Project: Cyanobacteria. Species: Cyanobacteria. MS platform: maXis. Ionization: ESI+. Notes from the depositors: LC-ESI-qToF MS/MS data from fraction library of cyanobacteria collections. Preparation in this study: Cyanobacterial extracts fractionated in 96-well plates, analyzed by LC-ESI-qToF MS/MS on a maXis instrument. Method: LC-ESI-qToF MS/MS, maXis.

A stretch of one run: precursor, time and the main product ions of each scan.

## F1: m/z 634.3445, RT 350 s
mass = np.array([634.3473, 374.1930, 274.1407, 375.1963, 196.1317, 218.1142, 487.2761, 383.1942, 275.1435, 376.2010, 488.2758, 536.3346, 234.1497, 301.1532])
RelativeIntensity = np.array([100, 19, 4, 3, 2, 2, 2, 1, 1, 1, 1, 1, 1, 1])

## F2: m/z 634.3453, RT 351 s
mass = np.array([634.3470, 374.1932, 274.1415, 375.1966, 196.1311, 218.1141, 275.1406, 487.2777, 376.1965, 383.1914, 168.1365, 197.1391, 334.1989, 526.2512])
RelativeIntensity = np.array([100, 13, 5, 3, 2, 2, 1, 1, 1, 1, 1, 1, 1, 1])

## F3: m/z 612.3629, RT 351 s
mass = np.array([196.1324, 197.1357, 182.1168, 612.3573, 214.1415, 198.1377, 206.1558, 417.2363, 465.2957, 447.2903, 466.2982, 558.3063, 107.0898, 559.3202])
RelativeIntensity = np.array([100, 22, 12, 10, 8, 6, 6, 5, 5, 4, 4, 3, 3, 3])

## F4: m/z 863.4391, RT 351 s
mass = np.array([863.4378, 558.3151, 726.3327, 559.3141, 725.3348, 788.3889, 509.2627, 293.1360, 174.0480, 424.2166, 488.7735, 614.8118, 163.1091, 431.3044])
RelativeIntensity = np.array([100, 44, 10, 9, 8, 7, 7, 7, 6, 6, 6, 6, 6, 6])

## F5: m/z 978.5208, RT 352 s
mass = np.array([558.3153, 559.3184, 242.9708, 560.3184, 244.9769, 205.1120, 487.2611, 556.9048, 636.3654, 202.1188, 301.1129, 449.2724, 465.2431, 444.2456])
RelativeIntensity = np.array([100, 28, 12, 12, 10, 8, 8, 8, 8, 8, 8, 7, 7, 7])

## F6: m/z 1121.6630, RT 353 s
mass = np.array([558.3158, 586.3450, 559.3163, 587.3514, 560.3356, 588.3267, 588.4136, 556.3320, 564.9695, 635.3578, 433.3112, 582.3963, 575.2922, 587.2425])
RelativeIntensity = np.array([100, 88, 26, 19, 14, 13, 11, 9, 9, 9, 9, 8, 8, 8])

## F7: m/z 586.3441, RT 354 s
mass = np.array([586.3458, 401.2055, 373.2070, 301.1547, 473.2631, 402.2053, 393.1675, 515.2975, 196.1314, 555.3107, 561.2724, 583.3301, 583.9347, 280.1460])
RelativeIntensity = np.array([100, 18, 8, 7, 5, 4, 3, 2, 2, 2, 2, 2, 2, 2])

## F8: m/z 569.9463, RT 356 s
mass = np.array([567.9493, 569.9447, 531.9727, 566.3673, 500.3037, 251.0826, 568.3845, 532.9731, 316.1035, 455.2893, 567.3547, 94.0753, 302.1639, 197.0527])
RelativeIntensity = np.array([100, 33, 22, 18, 17, 15, 14, 14, 14, 14, 13, 12, 12, 12])

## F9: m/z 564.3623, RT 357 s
mass = np.array([564.3607, 562.3099, 494.0011, 186.1485, 529.9738, 495.9965, 530.9808, 531.9719, 561.3207, 214.1455, 558.4465, 125.0214, 282.1981, 46.0492])
RelativeIntensity = np.array([100, 53, 51, 48, 36, 31, 29, 26, 22, 21, 20, 20, 20, 19])

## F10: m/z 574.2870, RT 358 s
mass = np.array([571.9434, 574.2889, 572.2931, 570.9554, 535.9633, 500.3074, 497.9969, 533.9761, 288.1562, 235.1076, 492.2689, 534.9781, 219.1420, 538.9681])
RelativeIntensity = np.array([100, 90, 37, 25, 18, 15, 12, 12, 11, 10, 9, 9, 8, 7])

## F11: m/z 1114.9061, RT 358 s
mass = np.array([567.9479, 569.9459, 571.9420, 565.9560, 568.9546, 531.9737, 495.9938, 533.9716, 558.3108, 497.9902, 534.9656, 570.9448, 566.9529, 559.3201])
RelativeIntensity = np.array([100, 95, 58, 47, 35, 33, 29, 22, 22, 20, 19, 18, 15, 13])

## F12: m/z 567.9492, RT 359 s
mass = np.array([567.9485, 565.9556, 531.9706, 496.0012, 112.0232, 529.9769, 565.3708, 332.0593, 214.1419, 159.9676, 566.3650, 458.0256, 165.0338, 319.2033])
RelativeIntensity = np.array([100, 70, 27, 24, 20, 12, 12, 9, 9, 9, 9, 8, 8, 8])

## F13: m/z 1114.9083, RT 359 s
mass = np.array([567.9511, 569.9432, 531.9705, 558.3135, 565.9500, 571.9434, 568.9537, 499.9934, 559.3158, 494.0009, 529.9824, 570.9434, 498.0002, 572.9532])
RelativeIntensity = np.array([100, 88, 60, 48, 40, 38, 37, 20, 19, 18, 17, 17, 14, 13])

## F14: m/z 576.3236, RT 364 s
mass = np.array([576.3260, 502.3246, 574.2877, 290.1713, 503.3289, 321.1797, 500.3026, 207.8460, 95.0895, 346.1756, 379.1937, 508.3158, 331.1280, 558.2822])
RelativeIntensity = np.array([100, 52, 32, 25, 21, 14, 14, 13, 12, 12, 11, 11, 11, 11])

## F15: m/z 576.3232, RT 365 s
mass = np.array([576.3259, 502.3236, 574.2904, 290.1686, 503.3225, 573.9299, 573.3257, 388.1867, 235.1372, 258.1958, 417.2188, 378.1934, 291.1745, 321.1748])
RelativeIntensity = np.array([100, 18, 14, 10, 4, 3, 3, 3, 3, 2, 2, 2, 2, 2])

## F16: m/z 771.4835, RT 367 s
mass = np.array([771.4846, 769.3913, 559.3188, 226.9618, 540.2930, 157.1011, 249.1375, 506.0213, 558.3576, 248.1646, 235.2024, 445.2912, 569.8007, 361.0887])
RelativeIntensity = np.array([100, 13, 11, 10, 10, 9, 9, 9, 9, 8, 8, 8, 8, 8])

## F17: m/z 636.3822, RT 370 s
mass = np.array([636.3832, 634.3452, 196.1319, 374.1870, 314.1954, 608.3903, 609.3961, 218.1109, 157.0860, 326.0948, 634.4486, 420.2215, 487.2667, 274.1375])
RelativeIntensity = np.array([100, 71, 16, 10, 7, 6, 6, 5, 5, 5, 5, 4, 4, 4])

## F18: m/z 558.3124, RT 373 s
mass = np.array([558.3151, 288.1577, 293.1466, 289.1546, 221.0866, 455.2904, 502.2982, 379.1830, 436.2046, 294.1484, 501.2963, 388.2088, 389.2119, 309.2028])
RelativeIntensity = np.array([100, 18, 11, 9, 7, 7, 6, 6, 5, 5, 5, 5, 4, 4])

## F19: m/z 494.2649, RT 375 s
mass = np.array([494.2710, 332.0378, 478.3666, 492.2809, 339.1579, 419.2025, 425.2137, 228.0726, 194.0657, 265.1029, 378.1405, 161.0974, 397.3928, 223.1493])
RelativeIntensity = np.array([100, 16, 15, 13, 12, 12, 12, 12, 11, 10, 10, 10, 10, 10])

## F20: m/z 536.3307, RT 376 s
mass = np.array([536.3306, 508.3379, 510.3500, 509.3411, 433.3016, 534.3523, 250.1824, 248.1627, 222.1836, 461.3018, 463.3139, 435.3178, 220.1678, 306.1797])
RelativeIntensity = np.array([100, 49, 37, 30, 26, 22, 16, 16, 16, 15, 15, 15, 14, 14])

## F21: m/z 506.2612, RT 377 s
mass = np.array([506.2622, 192.0994, 120.0976, 130.0784, 466.1111, 196.1403, 423.6967, 171.0394, 310.1310, 199.1114, 379.9189, 463.1713, 463.0312, 155.0673])
RelativeIntensity = np.array([100, 38, 25, 24, 24, 23, 23, 23, 22, 22, 22, 22, 21, 21])

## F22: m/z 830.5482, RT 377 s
mass = np.array([375.2494, 478.2930, 376.2534, 479.2950, 560.3310, 377.2531, 828.5541, 232.1329, 828.4465, 282.0780, 572.1975, 586.3293, 419.1781, 555.7930])
RelativeIntensity = np.array([100, 27, 20, 15, 6, 5, 5, 5, 5, 4, 4, 4, 4, 4])

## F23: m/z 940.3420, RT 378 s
mass = np.array([478.2923, 479.2942, 447.0648, 483.0442, 449.0646, 485.0393, 480.3004, 448.0699, 484.0451, 586.3416, 648.3517, 396.2878, 450.0656, 486.0451])
RelativeIntensity = np.array([100, 35, 33, 28, 13, 13, 10, 8, 6, 5, 4, 4, 3, 3])

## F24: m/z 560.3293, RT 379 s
mass = np.array([560.3306, 290.1709, 457.2991, 293.1438, 558.3110, 503.3051, 291.1736, 390.2275, 221.0887, 458.3017, 294.1531, 288.1550, 488.2650, 379.1832])
RelativeIntensity = np.array([100, 17, 10, 9, 7, 7, 4, 4, 4, 3, 2, 2, 2, 2])

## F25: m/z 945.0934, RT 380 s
mass = np.array([483.0428, 447.0654, 485.0396, 449.0638, 484.0449, 486.0413, 487.0377, 448.0685, 478.2913, 450.0674, 648.3621, 451.0600, 488.0347, 479.2954])
RelativeIntensity = np.array([100, 87, 85, 53, 29, 25, 25, 22, 19, 15, 10, 10, 8, 7])

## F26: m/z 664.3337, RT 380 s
mass = np.array([664.3359, 324.1430, 252.0987, 294.1227, 485.0437, 630.3491, 122.0705, 256.9118, 91.0558, 151.1126, 360.0717, 205.0948, 235.1258, 237.1656])
RelativeIntensity = np.array([100, 8, 6, 6, 5, 5, 5, 5, 5, 5, 5, 5, 5, 5])

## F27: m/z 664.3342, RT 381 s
mass = np.array([664.3352, 166.0297, 337.1338, 458.1489, 178.0485, 363.1106, 290.1660, 557.0645, 452.1369, 316.1597, 329.0740, 346.2421, 156.0302, 361.2169])
RelativeIntensity = np.array([100, 4, 4, 4, 4, 3, 3, 3, 3, 3, 3, 3, 3, 3])

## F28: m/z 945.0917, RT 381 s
mass = np.array([485.0428, 483.0428, 447.0662, 449.0638, 487.0414, 648.3609, 448.0721, 486.0449, 484.0476, 478.2881, 450.0695, 479.2907, 649.3651, 488.0406])
RelativeIntensity = np.array([100, 76, 62, 43, 35, 29, 26, 25, 22, 20, 19, 15, 14, 13])

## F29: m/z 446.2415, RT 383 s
mass = np.array([446.2427, 441.1764, 322.7008, 140.0710, 195.1019, 243.2450, 309.2411, 220.0798, 236.0728, 348.1148, 444.1175, 214.0894, 252.0893, 339.1393])
RelativeIntensity = np.array([100, 5, 3, 3, 3, 3, 3, 3, 3, 3, 3, 3, 3, 3])

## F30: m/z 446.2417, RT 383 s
mass = np.array([446.2411, 376.2528, 384.1584, 341.1726, 342.1732, 175.9515, 209.0756, 321.8718, 195.1046, 295.1886, 126.9155, 154.9532, 344.1788, 181.1208])
RelativeIntensity = np.array([100, 5, 3, 3, 3, 3, 3, 3, 2, 2, 2, 2, 2, 2])
